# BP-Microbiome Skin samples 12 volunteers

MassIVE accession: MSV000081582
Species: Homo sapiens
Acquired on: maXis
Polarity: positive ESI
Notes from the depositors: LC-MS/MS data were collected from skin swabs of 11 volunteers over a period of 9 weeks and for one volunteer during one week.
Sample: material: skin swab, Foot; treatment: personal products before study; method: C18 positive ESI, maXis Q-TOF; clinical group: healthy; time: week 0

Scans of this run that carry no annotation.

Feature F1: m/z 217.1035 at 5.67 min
m/z	RelativeIntensity
105.117	87
125.022	681
142.064	565
158.086	1000
172.095	696
173.964	449
191.010	536
200.975	478

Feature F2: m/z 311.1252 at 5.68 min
m/z	RelativeIntensity
127.039	217
137.099	174
142.938	701
160.947	266
172.100	237
185.091	198
210.155	193
218.190	227
224.895	174
229.079	227
244.914	227
245.092	324
247.119	155
253.187	135
271.083	237
277.218	188
277.990	348
286.103	246
293.201	285
311.125	1000

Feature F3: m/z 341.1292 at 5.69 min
m/z	RelativeIntensity
85.109	704
90.063	556
95.018	592
136.923	667
140.059	815
154.932	766
158.147	753
167.101	210
170.095	580
172.943	494
173.116	655
190.960	753
240.233	630
241.143	321
243.161	506
289.188	728
302.083	580
307.149	568
316.929	716
322.038	185
322.266	655
323.118	1000
324.121	617
339.247	531

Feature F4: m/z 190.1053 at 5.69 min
m/z	RelativeIntensity
105.962	248
116.064	155
130.085	1000
148.953	255
151.196	124
158.020	93
167.957	317
167.981	255

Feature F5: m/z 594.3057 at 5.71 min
m/z	RelativeIntensity
89.062	74
120.961	108
142.937	70
227.121	58
238.999	39
243.209	47
244.146	107
249.116	51
258.276	57
274.880	50
281.231	99
284.280	57
289.149	76
291.141	60
311.124	1000
312.129	171
313.181	63
327.095	51
329.146	72
329.263	50
333.304	57
337.272	47
341.120	61
360.219	77
369.267	64
387.255	53
403.209	50
407.239	80
408.271	54
409.215	58
411.253	54
437.201	63
441.242	42
577.385	50
591.335	51
592.240	69

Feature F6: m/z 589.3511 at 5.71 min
m/z	RelativeIntensity
99.127	106
120.955	265
131.077	98
136.915	121
190.950	124
194.102	85
199.122	132
255.978	98
264.709	111
265.249	108
284.212	156
285.205	95
289.143	1000
289.258	139
290.149	130
291.134	191
292.806	87
306.171	141
309.145	104
311.126	89
329.176	87
334.132	104
341.127	132
359.145	128
363.100	113
367.127	111
377.151	126
398.247	104
451.300	126
456.123	126
463.271	100
511.317	89
527.331	206
541.300	111
575.328	91
587.359	137

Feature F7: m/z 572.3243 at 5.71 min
m/z	RelativeIntensity
103.946	91
120.952	226
172.094	226
188.103	156
215.144	152
254.099	226
259.280	226
289.143	1000
290.147	435
290.179	274
294.953	65
303.121	139
306.164	156
307.154	170
312.822	170
330.176	143
335.802	143
369.217	156
373.273	96
374.746	217
381.243	222
385.185	156
389.226	174
422.863	143
440.224	78
483.302	100
485.244	209
488.934	161
503.191	104
537.339	235
553.336	204
555.368	226
557.351	148
569.350	83
569.421	178
570.494	239

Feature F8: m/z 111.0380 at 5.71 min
m/z	RelativeIntensity
87.003	1000
97.028	803
100.013	894
102.035	894
109.037	742

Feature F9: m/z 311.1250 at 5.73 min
m/z	RelativeIntensity
142.937	189
149.059	244
160.950	189
174.100	143
207.177	168
237.149	177
268.258	256
293.143	181
295.230	151
296.830	206
300.086	202
309.117	214
309.225	71
311.127	1000

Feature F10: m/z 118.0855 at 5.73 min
m/z	RelativeIntensity
101.054	232
118.087	1000

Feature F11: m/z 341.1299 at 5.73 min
m/z	RelativeIntensity
136.920	398
142.942	343
172.941	204
183.138	214
190.953	1000
193.087	234
202.109	95
225.154	149
279.101	159
279.238	358
283.790	323
316.925	269
321.147	219
321.190	214
321.229	224
322.191	214
322.277	194
324.286	224
339.195	249
339.228	209
339.266	244
341.131	438

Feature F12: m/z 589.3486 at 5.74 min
m/z	RelativeIntensity
120.956	208
137.099	169
138.967	246
163.149	188
190.952	238
201.091	181
227.121	354
229.142	231
284.186	200
289.144	1000
291.148	231
294.151	181
300.920	161
306.165	192
307.149	200
311.129	238
319.151	169
324.282	408
341.128	196
361.942	161
365.282	185
381.231	215
383.171	188
397.228	188
401.256	231
415.237	165
422.038	235
443.375	204
458.087	165
509.332	185
517.712	204
532.108	169
553.346	165
565.349	181
570.328	161
587.345	192

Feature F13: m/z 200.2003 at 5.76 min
m/z	RelativeIntensity
95.084	511
106.065	453
114.987	503
115.959	372
134.014	307
135.942	372
155.972	109
177.978	248
183.077	328
184.133	204
185.040	102
200.200	1000

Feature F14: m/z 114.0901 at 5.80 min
m/z	RelativeIntensity
103.070	101
114.091	1000

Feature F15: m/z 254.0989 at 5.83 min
m/z	RelativeIntensity
95.089	435
101.058	249
111.077	294
150.132	316
160.970	311
167.139	271
172.094	237
172.168	51
173.108	350
175.044	198
179.104	345
186.113	316
190.955	311
212.007	266
215.016	260
235.170	243
237.107	282
254.095	1000

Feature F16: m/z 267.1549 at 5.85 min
m/z	RelativeIntensity
114.132	812
140.045	667
144.952	594
179.179	1000
186.106	928
187.096	464
203.063	493
208.860	551
212.038	464
225.154	449
226.176	696
241.075	594
249.183	986
250.166	609
257.858	739

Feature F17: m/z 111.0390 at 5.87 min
m/z	RelativeIntensity
87.001	737
88.020	837
97.030	1000
98.856	300
99.010	788
100.010	688
106.034	587

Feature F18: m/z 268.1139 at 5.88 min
m/z	RelativeIntensity
97.105	757
109.098	306
169.047	631
172.097	1000
174.004	469
177.061	270
181.809	117
186.113	99
186.914	450
187.161	180
193.117	406
207.129	504
221.154	504
222.152	450
223.098	288
227.017	360
228.923	333
238.876	54
242.138	459
268.112	478

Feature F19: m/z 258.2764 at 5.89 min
m/z	RelativeIntensity
89.055	66
98.073	185
103.076	229
121.103	207
140.981	159
153.126	234
181.156	101
201.175	207
209.010	198
211.214	282
212.218	229
225.886	172
228.938	150
230.221	220
239.058	348
240.292	198
241.832	97
258.279	1000

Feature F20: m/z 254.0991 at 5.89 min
m/z	RelativeIntensity
109.106	273
115.081	278
135.116	215
144.114	187
144.130	431
165.054	163
172.094	1000
192.839	134
195.131	182
195.206	124
213.024	234
219.081	191
232.043	249
232.107	249
232.868	43

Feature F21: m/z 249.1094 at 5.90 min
m/z	RelativeIntensity
81.069	593
84.906	56
109.060	435
136.005	176
159.079	593
161.109	148
176.977	519
179.091	407
194.945	370
209.039	287
211.026	426
212.105	519
217.973	259
241.041	370
249.108	1000

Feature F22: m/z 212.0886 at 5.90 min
m/z	RelativeIntensity
99.044	262
111.117	319
113.938	397
131.077	354
145.043	326
149.057	305
154.069	362
158.030	447
177.019	426
195.148	78
201.189	199
212.085	1000

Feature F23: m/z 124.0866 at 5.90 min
m/z	RelativeIntensity
79.022	82
91.022	299
100.033	260
106.967	229
107.948	251
109.042	381
124.085	1000

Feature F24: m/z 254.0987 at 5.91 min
m/z	RelativeIntensity
85.113	223
91.051	112
113.062	200
121.095	146
123.003	85
123.040	181
127.147	223
129.087	292
135.961	150
137.057	169
139.150	88
141.127	119
157.124	212
172.097	1000
173.098	261
174.093	177
176.161	46
193.079	161
194.080	219
195.912	146
197.074	177
209.191	181
212.007	242
219.202	138
219.222	142
235.176	281
235.908	127
237.220	246
239.150	173
252.179	77
254.099	577

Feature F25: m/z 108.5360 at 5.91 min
m/z	RelativeIntensity
87.002	360
91.501	326
95.507	267
98.513	1000
99.511	378
106.516	302

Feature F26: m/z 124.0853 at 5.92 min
m/z	RelativeIntensity
83.068	411
87.993	354
91.025	532
95.045	383
101.949	227
105.950	319
107.134	106
124.087	1000

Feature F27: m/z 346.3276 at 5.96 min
m/z	RelativeIntensity
120.088	306
158.964	263
168.855	280
176.972	204
178.079	317
188.035	312
205.005	317
218.919	194
227.223	387
229.010	247
234.013	253
239.088	183
244.983	118
245.229	161
262.102	269
265.253	226
269.022	167
280.292	102
287.028	263
288.107	177
293.292	263
298.309	253
306.930	177
310.309	328
311.302	226
312.675	129
318.985	140
319.958	269
326.984	177
327.207	237
328.200	97
328.325	543
329.328	280
344.278	75
346.329	1000

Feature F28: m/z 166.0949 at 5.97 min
m/z	RelativeIntensity
109.067	280
124.085	1000
133.933	310
149.964	262

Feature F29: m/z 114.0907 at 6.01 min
m/z	RelativeIntensity
102.506	238
114.092	1000

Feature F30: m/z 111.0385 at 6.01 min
m/z	RelativeIntensity
79.995	389
87.001	496
87.050	183
88.024	1000
91.030	290
97.009	344
97.027	885
98.012	481
100.029	595
102.028	443
109.015	504
109.035	389

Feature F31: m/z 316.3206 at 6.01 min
m/z	RelativeIntensity
97.097	342
107.058	596
107.083	421
128.016	88
145.058	412
165.166	281
183.219	333
184.152	465
212.963	473
217.193	377
219.172	324
221.223	447
223.060	482
233.004	246
253.168	561
254.102	237
258.811	132
259.121	377
268.295	561
269.299	421
271.214	359
279.208	561
280.309	377
281.245	386
296.810	342
297.297	719
298.310	1000
298.827	79
299.250	342
299.319	333
314.280	421

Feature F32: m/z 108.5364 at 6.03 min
m/z	RelativeIntensity
89.506	1000
98.010	848
98.510	894
106.011	364
106.032	803

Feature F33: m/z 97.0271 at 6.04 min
m/z	RelativeIntensity
96.973	352
97.007	304
97.026	1000

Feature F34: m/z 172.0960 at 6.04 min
m/z	RelativeIntensity
87.046	949
110.954	458
117.956	1000
130.968	796
148.971	288
155.102	508
172.092	746

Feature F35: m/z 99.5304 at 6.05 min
m/z	RelativeIntensity
74.937	479
79.020	554
87.007	735
88.022	1000
89.000	364
97.009	289
97.031	958
97.087	66
98.008	132

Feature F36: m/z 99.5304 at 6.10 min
m/z	RelativeIntensity
79.016	774
80.016	607
80.992	1000
88.022	845
97.026	976

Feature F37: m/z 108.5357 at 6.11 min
m/z	RelativeIntensity
90.948	735
97.033	941
100.021	1000
107.017	735

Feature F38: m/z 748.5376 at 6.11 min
m/z	RelativeIntensity
85.063	340
117.092	340
133.085	638
133.108	309
154.136	319
177.117	324
231.124	223
249.974	218
288.144	266
293.201	250
299.075	314
317.265	213
319.230	202
325.178	266
359.247	303
377.182	255
419.164	192
428.010	261
448.749	202
453.326	213
471.281	186
504.285	298
555.087	261
572.762	282
580.083	287
589.332	223
592.352	255
594.201	192
626.172	266
671.630	229
683.027	250
731.525	192
733.367	245
746.399	277
746.573	223
748.539	1000

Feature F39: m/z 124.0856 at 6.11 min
m/z	RelativeIntensity
96.077	251
100.035	246
105.029	174
105.942	277
106.071	385
124.087	1000

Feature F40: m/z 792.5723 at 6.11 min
m/z	RelativeIntensity
111.088	468
117.090	331
131.073	360
133.080	597
140.000	417
141.165	374
169.052	353
173.134	302
177.108	360
225.907	295
229.221	338
254.156	302
261.224	288
274.248	360
294.250	324
295.134	388
321.062	317
325.150	281
327.196	288
354.130	374
355.146	446
355.257	374
367.154	446
367.927	353
482.861	338
485.236	338
519.333	295
573.118	388
579.920	309
602.166	317
609.103	317
621.197	302
754.224	317
755.486	317
775.545	425
792.562	1000
